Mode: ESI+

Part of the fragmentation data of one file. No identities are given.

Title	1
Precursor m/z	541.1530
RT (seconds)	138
mz,norm. int.
541.1530,100

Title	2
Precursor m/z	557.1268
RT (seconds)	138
mz,norm. int.
557.1269,100

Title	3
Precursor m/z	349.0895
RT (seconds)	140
mz,norm. int.
349.0895,100

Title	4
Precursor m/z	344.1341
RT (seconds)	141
mz,norm. int.
344.1341,100

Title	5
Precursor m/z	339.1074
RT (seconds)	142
mz,norm. int.
339.1076,100

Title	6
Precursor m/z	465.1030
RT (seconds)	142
mz,norm. int.
465.1031,100

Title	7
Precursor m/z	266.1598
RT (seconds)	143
mz,norm. int.
266.1599,100

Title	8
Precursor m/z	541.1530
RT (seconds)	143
mz,norm. int.
541.1530,100

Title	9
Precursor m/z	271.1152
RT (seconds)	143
mz,norm. int.
271.1152,100

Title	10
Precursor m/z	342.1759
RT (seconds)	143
mz,norm. int.
342.1760,100

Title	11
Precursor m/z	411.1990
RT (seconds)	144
mz,norm. int.
411.1991,100

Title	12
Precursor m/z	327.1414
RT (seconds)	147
mz,norm. int.
327.1414,100

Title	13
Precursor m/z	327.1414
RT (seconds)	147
mz,norm. int.
327.1415,100
321.9032,4
282.8142,4
113.9509,4
255.9177,4

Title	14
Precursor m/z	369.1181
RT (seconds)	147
mz,norm. int.
369.1181,100

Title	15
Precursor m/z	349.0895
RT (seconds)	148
mz,norm. int.
349.0896,100

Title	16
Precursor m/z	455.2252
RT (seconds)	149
mz,norm. int.
455.2251,100

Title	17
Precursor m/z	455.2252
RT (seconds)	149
mz,norm. int.
455.2252,100
332.6577,1
267.7712,1
191.8325,1
86.9720,1
238.8135,1

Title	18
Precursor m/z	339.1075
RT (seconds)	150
mz,norm. int.
339.1075,100

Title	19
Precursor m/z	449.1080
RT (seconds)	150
mz,norm. int.
449.1080,100
448.1003,1

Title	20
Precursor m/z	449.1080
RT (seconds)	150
mz,norm. int.
287.0550,100
449.1081,4

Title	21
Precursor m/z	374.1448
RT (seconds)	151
mz,norm. int.
374.1449,100
373.1475,1

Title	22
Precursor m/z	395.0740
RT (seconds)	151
mz,norm. int.
395.0741,100

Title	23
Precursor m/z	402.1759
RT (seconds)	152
mz,norm. int.
402.1758,100

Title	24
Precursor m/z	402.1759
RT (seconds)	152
mz,norm. int.
177.0541,100
195.0654,90
244.8810,22
274.3419,21

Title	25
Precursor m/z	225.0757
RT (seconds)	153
mz,norm. int.
225.0758,100

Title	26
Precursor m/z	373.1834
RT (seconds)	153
mz,norm. int.
373.1835,100
372.1878,6

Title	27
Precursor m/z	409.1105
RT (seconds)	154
mz,norm. int.
409.1104,100

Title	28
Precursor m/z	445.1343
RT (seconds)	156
mz,norm. int.
445.1342,100

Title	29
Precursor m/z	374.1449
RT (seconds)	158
mz,norm. int.
374.1448,100

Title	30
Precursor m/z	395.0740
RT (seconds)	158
mz,norm. int.
395.0741,100
